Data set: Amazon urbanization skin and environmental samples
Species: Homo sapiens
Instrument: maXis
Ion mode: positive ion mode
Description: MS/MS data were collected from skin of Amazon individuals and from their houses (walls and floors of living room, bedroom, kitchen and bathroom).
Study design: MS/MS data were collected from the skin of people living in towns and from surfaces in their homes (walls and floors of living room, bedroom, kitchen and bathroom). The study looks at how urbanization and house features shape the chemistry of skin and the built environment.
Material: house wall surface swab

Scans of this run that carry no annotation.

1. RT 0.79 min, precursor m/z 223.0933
++++ (>70%) at m/z 223.0925.
+++ (30-70%) at m/z 84.9622, 141.9563, 162.0364, 183.0940.
++ (10-30%) at m/z 109.0276, 111.0106, 121.1009, 124.0824, 124.9942, 132.0789, 136.0180, 139.9646, 145.0551, 149.0958, 151.0734, 153.9902, 157.9702, 158.1427, 158.9713, 159.9629, 161.0611, 167.1064, 178.0610, 182.9891, 184.0556, 189.0872, 192.0925, 196.0890, 201.0643, 202.0295, 203.0623, 204.0692, 205.0957, 205.1384, 208.0129.

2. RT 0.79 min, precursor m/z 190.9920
++++ (>70%) at m/z 149.9657, 158.0277, 167.9747.
+++ (30-70%) at m/z 88.0742, 105.9627, 109.0982, 127.0721, 130.0783, 133.0252, 133.0985, 136.0064, 136.0343, 137.0657, 141.0132, 144.1061, 144.9545, 145.0503, 148.9720, 151.9519, 155.0677, 155.1098, 156.0347, 160.0484, 162.0554, 166.9805, 168.0715, 168.9799, 171.0354, 172.1005, 172.9857, 173.0799, 174.0227, 174.1110, 181.0633, 188.1207, 190.9919.

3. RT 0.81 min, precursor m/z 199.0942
++++ (>70%) at m/z 199.0958.
+++ (30-70%) at m/z 97.9704, 107.9467, 115.0368, 125.0032, 145.0503, 153.0518, 155.0826, 156.0397, 165.0925, 170.0308, 180.1069, 182.0571, 188.0362.
++ (10-30%) at m/z 86.0578, 91.0535, 97.9881, 99.0461, 109.0380, 111.1154, 113.0940, 124.9676, 126.0478, 139.0372, 139.0723, 140.0470, 150.9635, 152.0450, 155.0653, 155.1074, 157.9977, 158.9638, 163.0635, 177.9735, 183.1024, 190.1001.

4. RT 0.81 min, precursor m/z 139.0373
++++ (>70%) at m/z 139.0399.
+++ (30-70%) at m/z 129.0225.
++ (10-30%) at m/z 80.9464, 94.0299, 98.9548, 99.0774, 110.0638, 111.0421, 112.0773, 116.9677, 119.0391, 119.0652, 121.8756, 121.9898, 122.0252, 122.1655, 123.0372, 125.0365, 125.9607, 127.0094, 128.0218.

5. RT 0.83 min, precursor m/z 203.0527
++++ (>70%) at m/z 203.0522.
++ (10-30%) at m/z 98.0589, 104.0741, 121.0211, 132.1012, 138.0473, 162.0744, 167.1063, 185.1170.
+ (<10%) at m/z 85.0281, 97.0634, 118.0629, 125.0542, 127.0407, 127.0698, 129.0157, 130.0837, 131.0833, 141.0911, 143.1055, 147.0419, 160.9652, 162.0465, 163.9399, 169.0870, 172.0483, 174.0699, 176.9697, 177.0226, 178.1114, 182.0356, 183.0667, 184.9653, 185.0763, 187.0954, 191.0001.

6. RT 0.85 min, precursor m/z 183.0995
++++ (>70%) at m/z 183.0991.
++ (10-30%) at m/z 141.9589, 156.1384.
+ (<10%) at m/z 81.0697, 82.0284, 93.0684, 94.0377, 95.0479, 105.0314, 109.1002, 113.9617, 123.0411, 123.0783, 123.1253, 125.0575, 125.0965, 131.9701, 137.0639, 137.0966, 139.0769, 145.0142, 150.0633, 154.0616, 155.0694, 155.1097, 157.1316, 159.0488, 159.0714, 159.9692, 160.9726, 162.0590, 165.0956, 167.0060, 171.0587, 173.0640, 180.0720.

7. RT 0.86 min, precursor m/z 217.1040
++++ (>70%) at m/z 217.1059.
++ (10-30%) at m/z 87.0398, 113.0178, 113.0939, 120.0628, 125.0919, 132.9792, 138.0916, 139.0769, 140.0445, 141.0886, 144.0892, 152.0326, 154.0394, 155.1060, 157.0444, 157.1192, 158.0875, 174.9732, 182.9970, 183.1010, 186.0865, 199.0957, 199.1350, 200.0590, 204.0236.
+ (<10%) at m/z 145.0454, 153.0196, 172.0977, 175.9317.

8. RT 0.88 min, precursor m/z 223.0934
++++ (>70%) at m/z 223.0944.
+++ (30-70%) at m/z 109.0420, 123.0811, 125.0341, 125.0964, 147.0563, 170.9989, 178.1325, 183.0983, 205.1553, 206.1246.
++ (10-30%) at m/z 86.0596, 98.9744, 99.0425, 117.0067, 122.0401, 129.0946, 135.0782, 141.0697, 141.9661, 149.0276, 156.9772, 161.1114, 163.0628, 168.0305, 176.0768, 178.0728, 183.0265, 194.0729, 201.0246, 204.0708, 204.9702, 206.0760, 207.0361, 207.1362, 215.0209.

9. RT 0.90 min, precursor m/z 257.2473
++++ (>70%) at m/z 257.2503.
+++ (30-70%) at m/z 85.1004, 89.0611, 102.1000, 103.0806, 117.0863, 169.0526, 175.0863, 187.1674, 191.0990, 194.1173, 200.0421, 200.0496, 215.0910, 219.0892, 220.0613, 222.1987, 223.1361, 229.0337, 231.0600, 238.0739, 239.1283, 239.1713, 248.1109, 255.1591.
++ (10-30%) at m/z 95.0836, 114.0919, 141.0910, 153.0566, 154.0938, 159.0414, 167.0035, 181.0471, 183.1006, 213.1477, 233.0891.

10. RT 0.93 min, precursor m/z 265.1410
++++ (>70%) at m/z 265.1403.
+++ (30-70%) at m/z 248.1120.
++ (10-30%) at m/z 91.0543, 99.0446, 99.0774, 101.0601, 133.0297, 147.1166, 152.9828, 155.1073, 166.0876, 167.0703, 167.1063, 173.0615, 173.0824, 177.0913, 183.0508, 193.0497, 199.9438, 202.0181, 202.0436, 202.1227, 205.1184, 205.1639, 209.1087, 212.0839, 217.0782, 221.1125, 226.0171, 227.0973, 230.0578, 237.9799, 241.0288, 243.0702, 246.0860, 249.1128.

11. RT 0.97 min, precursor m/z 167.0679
++++ (>70%) at m/z 167.0701.
+++ (30-70%) at m/z 84.9567, 96.0749, 107.0460, 109.0286, 109.0713, 113.9646, 120.0815, 121.0245, 121.0671, 121.1032, 122.1018, 124.9698, 125.0987, 125.9858, 132.9793, 133.0481, 139.0794, 142.9771, 143.9963, 144.9593, 144.9952, 148.0296, 149.0108, 149.0548, 149.9612, 150.0586, 151.0197, 155.9876.
++ (10-30%) at m/z 96.0515, 98.9548, 107.0830, 125.9630, 126.9511, 131.0492, 139.9816.

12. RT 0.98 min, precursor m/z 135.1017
++++ (>70%) at m/z 89.0612.
+++ (30-70%) at m/z 106.0180, 107.0871, 117.0670, 117.0907, 123.0394, 135.1033.
++ (10-30%) at m/z 106.9925.

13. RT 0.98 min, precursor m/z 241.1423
++++ (>70%) at m/z 161.0636, 162.9995, 183.1042, 220.0999, 241.1413.
+++ (30-70%) at m/z 85.0300, 87.0789, 95.0487, 99.0418, 99.1368, 113.0669, 127.0743, 143.1031, 149.0934, 165.0951, 167.1115, 177.0861, 178.1327, 180.9938, 181.0499, 181.0809, 189.0490, 189.0900, 192.0539, 197.1148, 198.9781, 199.0062, 201.0502, 205.1214, 207.0706, 207.1377, 223.0947, 223.1367, 224.1471, 225.0201, 225.1185.

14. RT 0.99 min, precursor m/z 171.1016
++++ (>70%) at m/z 153.0880, 171.0997.
+++ (30-70%) at m/z 81.0698, 83.0508, 93.0341, 93.0686, 100.0514, 106.9781, 109.1023, 110.0701, 111.0462, 111.0861, 115.0389, 123.0813, 124.0780, 125.0943, 127.0385, 137.0285, 139.0371, 143.9915, 146.9648, 147.0310, 152.0401, 152.0941, 153.0018, 153.0569, 153.9483, 154.9638, 155.0355, 159.0665, 159.0841.
++ (10-30%) at m/z 85.0355, 95.0623, 114.0155, 135.0437, 150.0099.

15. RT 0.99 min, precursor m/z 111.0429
++++ (>70%) at m/z 111.0441.
++ (10-30%) at m/z 87.0047, 93.0341, 97.0281, 99.0299, 100.0299.
+ (<10%) at m/z 109.0400.

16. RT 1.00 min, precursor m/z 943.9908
++++ (>70%) at m/z 943.9920.
+++ (30-70%) at m/z 203.0537, 234.1071, 365.1085, 398.0238, 419.0780, 421.9030, 440.0323, 443.1069, 479.0478, 484.9486, 492.0756, 502.9572, 504.4966, 527.1019, 528.7463, 591.8683, 608.0835, 630.0546, 668.9922, 669.5579, 698.0079, 731.1240, 762.1895, 763.0294, 771.1509, 812.5731.
++ (10-30%) at m/z 310.1276, 433.0541, 474.1262, 487.1576, 519.0316, 532.1070, 742.2015, 871.0052, 910.1172.

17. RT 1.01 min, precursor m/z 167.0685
++++ (>70%) at m/z 167.0703.
+++ (30-70%) at m/z 84.9585, 96.0339, 105.9790, 107.0838, 109.0712, 121.1030, 121.9700, 125.0830, 125.0948, 125.9563, 125.9853, 126.9489, 130.9604, 131.0846, 136.0644, 137.9633, 145.0024, 147.0347, 149.0108, 149.0941, 149.9680, 149.9767, 156.0670.
++ (10-30%) at m/z 97.0634, 107.0480, 108.0500, 108.9466, 116.9660, 117.9679, 118.8873, 122.0622, 152.0475, 154.0149.

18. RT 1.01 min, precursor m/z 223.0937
++++ (>70%) at m/z 223.0917.
+++ (30-70%) at m/z 95.9716, 113.0644, 113.9667, 114.9493, 141.9615, 149.0959, 158.0477, 159.9705, 163.0350, 164.0774, 165.0567, 172.0144, 183.0993, 187.0289, 187.0588, 189.1282, 199.9749, 200.9854, 204.0663, 204.9989, 207.0529, 213.1334.
++ (10-30%) at m/z 95.0856, 96.0865, 107.9674, 125.0943, 167.0729, 172.0770, 178.0889, 179.1104, 181.0445, 183.0025, 186.0874, 193.0387, 207.1421.

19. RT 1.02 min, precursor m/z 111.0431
++++ (>70%) at m/z 111.0447.
++ (10-30%) at m/z 81.0734, 100.8983.

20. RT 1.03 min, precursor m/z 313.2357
++++ (>70%) at m/z 313.2346.
+++ (30-70%) at m/z 99.0398, 126.0522, 153.0616, 155.0331, 204.0749, 211.0517, 277.1837.
++ (10-30%) at m/z 91.0562, 107.0840, 119.0846, 127.1057, 128.0871, 141.0864, 156.1117, 157.0894, 164.0163, 178.9774, 181.0820, 183.0980, 207.1393, 208.0645, 209.0751, 219.2159, 227.0495, 231.0412, 239.0577, 241.1123, 251.1989, 261.0037, 273.1736, 276.0694, 293.1964, 294.0582, 295.1895, 307.0578.

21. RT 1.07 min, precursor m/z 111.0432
++++ (>70%) at m/z 111.0441.
++ (10-30%) at m/z 87.0073, 88.0238, 93.0303, 99.0121, 109.0234.

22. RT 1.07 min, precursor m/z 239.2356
++++ (>70%) at m/z 181.0859, 205.0871.
+++ (30-70%) at m/z 85.0245, 91.0562, 99.0438, 99.0789, 107.0842, 111.0777, 113.1342, 137.0191, 148.0465, 150.9830, 163.1162, 167.0961, 169.1195, 179.0705, 186.9718, 193.0635, 203.1812, 207.0620, 210.0708, 212.0869, 213.0782, 216.0718, 221.1533, 221.1924, 223.0591.
++ (10-30%) at m/z 79.0526, 97.0262, 151.0783, 166.9984, 168.0096, 170.9678, 205.1241, 222.1425, 223.1363.

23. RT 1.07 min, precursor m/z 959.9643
++++ (>70%) at m/z 252.0629, 323.1485, 491.5554, 590.5294, 604.4661, 626.4916, 638.9682, 667.0756, 669.2853, 688.0380, 708.4990, 715.1183, 715.5172, 761.6900, 801.1998, 826.0021, 848.9683, 853.1440.
+++ (30-70%) at m/z 266.0089, 272.8484, 338.9324, 365.0971, 461.8266, 484.0603, 578.4418, 584.9482, 607.0740, 607.9756, 609.1772, 611.2938, 627.1636, 704.0822, 711.9746, 767.0104, 773.1782, 915.7755.

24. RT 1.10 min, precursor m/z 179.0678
++++ (>70%) at m/z 179.0687.
+++ (30-70%) at m/z 95.9716, 97.0614, 98.0692, 105.0376, 114.9749, 123.0371, 125.0943, 133.1054, 137.0587, 143.1063, 144.1084, 147.0805, 149.0520, 161.0232, 163.0739, 163.1297.
++ (10-30%) at m/z 119.0478, 132.0776, 139.0406, 139.9646, 147.0443, 160.0735.
+ (<10%) at m/z 145.8391, 159.0891, 169.9555.

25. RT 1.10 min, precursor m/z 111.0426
++++ (>70%) at m/z 111.0447.
+++ (30-70%) at m/z 99.0121.
++ (10-30%) at m/z 87.0037, 88.0220, 91.0240, 95.0487.
+ (<10%) at m/z 99.0299.

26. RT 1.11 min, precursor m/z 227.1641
++++ (>70%) at m/z 109.1023, 127.1107, 182.0580, 209.1346, 209.1532.
+++ (30-70%) at m/z 77.0574, 82.0267, 85.0667, 97.0673, 101.0562, 103.0383, 108.0459, 114.0899, 119.0825, 133.1055, 135.0807, 143.9940, 146.0360, 146.0529, 149.0594, 151.1113, 165.1155, 169.0492, 169.1221, 180.1122, 185.0792, 185.1171, 186.0677, 204.9676, 205.0160, 209.9326, 210.0824, 210.1055, 211.1355, 214.0864, 224.1025.

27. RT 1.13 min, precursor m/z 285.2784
++++ (>70%) at m/z 285.2817.
+++ (30-70%) at m/z 103.0726, 111.0819, 125.0988, 130.9991, 135.1181, 145.1221, 152.0547, 155.0365, 155.0702, 155.9776, 158.9788, 159.0465, 163.0934, 165.9673, 166.0954, 168.1050, 173.1217, 178.0929, 186.1708, 197.0758, 200.0452, 207.0821, 214.0806, 214.1068, 215.0328, 215.0678, 222.8958, 223.0799, 225.1066, 239.1438, 248.1425, 250.2011, 252.0535, 253.0013, 268.1272.

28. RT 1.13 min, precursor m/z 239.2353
++++ (>70%) at m/z 85.0667, 86.0320, 95.0482, 123.0823, 133.0848, 153.0075, 158.9763, 159.1017, 177.0517, 177.1311, 181.0851, 195.1242, 195.1437, 197.0144, 199.0875, 204.1459, 208.0817, 215.0999, 215.1378, 217.0139, 221.1540.
+++ (30-70%) at m/z 83.0816, 123.1144, 145.0479, 161.1317, 167.0668, 180.9590, 191.0332, 193.0857, 195.0937, 201.0587, 220.0867, 221.1230, 221.1954, 237.0089, 239.2361.

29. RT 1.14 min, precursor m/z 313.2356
++++ (>70%) at m/z 313.2367.
+++ (30-70%) at m/z 85.0319, 109.0650, 149.0579, 149.0836, 177.0147, 183.0990, 279.1912.
++ (10-30%) at m/z 92.0549, 93.0763, 105.0642, 125.0921, 127.1102, 142.0800, 151.0539, 153.0518, 170.1267, 172.0770, 172.0979, 174.1093, 199.0931, 202.1539, 205.1270, 208.9918, 209.1326, 211.1702, 220.1087, 233.0529, 253.0613, 253.2195, 272.0314, 279.1367, 279.2330, 290.1848, 295.0956, 299.9959.

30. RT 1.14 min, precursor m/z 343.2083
++++ (>70%) at m/z 183.0998.
+++ (30-70%) at m/z 169.0471, 180.0909, 184.1056, 200.0424, 206.9734, 227.0945, 256.1606, 281.0664, 341.2599.
++ (10-30%) at m/z 85.0263, 97.0282, 121.1087, 137.0611, 155.1420, 169.0807, 177.9921, 181.0840, 199.0146, 199.0594, 200.0958, 203.0430, 203.0821, 218.9746, 224.0192, 239.0916, 248.0861, 257.1096, 271.1566, 277.1156, 297.0248, 303.0752, 305.0477, 325.1172, 326.1324, 343.2090.

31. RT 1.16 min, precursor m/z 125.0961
++++ (>70%) at m/z 125.0944.
+++ (30-70%) at m/z 84.9573, 96.0417, 97.1026, 106.0290, 106.9740, 107.0439, 107.0833.
++ (10-30%) at m/z 108.0893, 109.0234, 109.0608.

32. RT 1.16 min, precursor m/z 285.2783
++++ (>70%) at m/z 285.2818.
+++ (30-70%) at m/z 124.0868, 139.0817, 153.0558, 220.0114, 225.1056, 267.1677.
++ (10-30%) at m/z 87.0789, 103.0767, 109.0691, 112.0857, 113.0581, 121.0999, 130.1291, 152.0570, 155.0653, 166.0595, 169.0415, 181.0499, 195.1742, 197.1120, 200.0452, 207.1335, 207.9813, 209.1527, 214.9917, 221.0572, 225.0707, 235.0846, 245.0362, 247.2382, 252.1071, 261.0647, 266.2521, 268.0978, 270.1819.

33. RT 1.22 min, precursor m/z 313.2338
++++ (>70%) at m/z 313.2338.
+++ (30-70%) at m/z 107.0809, 155.0652, 183.0993.
++ (10-30%) at m/z 122.0292, 127.0743, 127.1102, 146.0792, 150.0586, 157.0816, 163.0578, 166.9984, 172.1004, 177.0887, 180.0908, 181.0828, 184.1041, 185.0900, 193.1022, 197.1176, 216.0455, 216.9816, 223.0442, 229.0759, 229.1121, 235.1242, 236.9047, 245.0704, 247.0319, 257.1063, 273.1440, 275.1650, 292.0061, 294.2047, 297.1515, 311.1541.

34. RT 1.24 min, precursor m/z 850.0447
++++ (>70%) at m/z 807.9961, 850.0478.
+++ (30-70%) at m/z 808.9998.
++ (10-30%) at m/z 227.9220, 237.9616, 246.1297, 261.0486, 267.0701, 286.1182, 338.0400, 347.0618, 368.9781, 389.1341, 391.9431, 398.9285, 416.1528, 469.0405, 470.0054, 479.9967, 484.0909, 506.0292, 513.0747, 545.1501, 563.9680, 564.9802, 570.0287, 580.1499, 595.9622, 604.1337, 665.1719, 669.2029, 673.1429, 675.9833, 693.9982, 708.0386, 810.0131.

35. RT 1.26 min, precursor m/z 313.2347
++++ (>70%) at m/z 313.2339.
+++ (30-70%) at m/z 85.1052, 129.0609, 155.0776, 172.1083, 183.0961, 212.1824, 245.0558, 254.0490, 256.1319, 261.1514.
++ (10-30%) at m/z 107.0830, 120.0912, 125.1009, 130.0860, 139.1098, 152.9632, 153.0886, 157.0695, 168.0637, 169.0006, 184.1041, 185.1116, 205.0786, 212.0869, 220.1175, 223.0323, 226.0291, 249.1487, 257.1924, 267.0052, 272.2629, 275.2014, 290.0459, 293.2174, 311.2383.

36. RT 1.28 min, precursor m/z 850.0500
++++ (>70%) at m/z 807.9993.
+++ (30-70%) at m/z 675.9790, 809.0030, 850.0383.
++ (10-30%) at m/z 182.9945, 210.9218, 223.9953, 238.9563, 243.1633, 248.9228, 272.9009, 277.9157, 282.9627, 317.9556, 320.9153, 325.1136, 352.9233, 365.2263, 382.0218, 449.9544, 452.0612, 458.9985, 470.1263, 489.9216, 504.0591, 506.9958, 528.0746, 536.8271, 543.9719, 596.2390, 597.1665, 599.1406, 667.2092, 689.1963, 802.4440, 839.1671.

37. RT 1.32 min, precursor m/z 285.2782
++++ (>70%) at m/z 183.0966, 285.2747.
+++ (30-70%) at m/z 78.0553, 89.0602, 109.0629, 113.0940, 127.0721, 127.1438, 138.0286, 152.0573, 159.0139, 159.0715, 160.9677, 163.0453, 163.1112, 167.1038, 171.0968, 176.1455, 193.0415, 196.9529, 196.9864, 201.1010, 203.1161, 206.9733, 209.0751, 215.1348, 217.0913, 225.9933, 226.0560, 226.1039, 228.2162, 247.1913, 261.0229, 269.0557, 269.1339, 283.1533.

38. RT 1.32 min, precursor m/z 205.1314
++++ (>70%) at m/z 101.0581, 123.0460, 141.0911, 145.0469, 149.0958, 158.0027, 163.0782, 171.1004, 174.0830, 186.0568, 187.0238, 187.0589, 187.0975.
+++ (30-70%) at m/z 100.0733, 103.0383, 123.0835, 125.0987, 127.0340, 137.0936, 153.0900, 158.0777, 183.9720, 187.1485, 188.0962, 189.1152.
++ (10-30%) at m/z 175.0865.

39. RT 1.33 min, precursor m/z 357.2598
++++ (>70%) at m/z 357.2594.
+++ (30-70%) at m/z 183.0998, 355.2758.
++ (10-30%) at m/z 95.0875, 99.0457, 113.0559, 114.0899, 139.1098, 144.1084, 156.1042, 156.9798, 157.0865, 164.0443, 180.0562, 181.0338, 183.0294, 185.0846, 185.1143, 186.0460, 189.0462, 197.0841, 205.0331, 209.0090, 213.0927, 215.0590, 217.0733, 225.1095, 226.0770, 233.0680, 239.0946, 240.0023, 245.0736, 257.0076, 286.0784, 319.0696, 337.0539.

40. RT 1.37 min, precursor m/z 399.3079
++++ (>70%) at m/z 399.3047.
+++ (30-70%) at m/z 178.0690, 182.9865, 183.1052, 220.0822, 221.0813, 239.0876, 239.1254, 240.0917, 257.9775, 299.1609, 347.1435.
++ (10-30%) at m/z 153.0026, 171.0589, 172.0979, 199.0062, 199.0763, 207.0592, 211.0936, 212.0899, 214.1098, 223.0918, 225.1066, 236.9814, 237.1069, 238.0813, 241.1001, 242.1384, 247.0633, 249.0453, 254.0934, 266.1420, 277.0836, 287.0708, 306.0903, 355.2015.
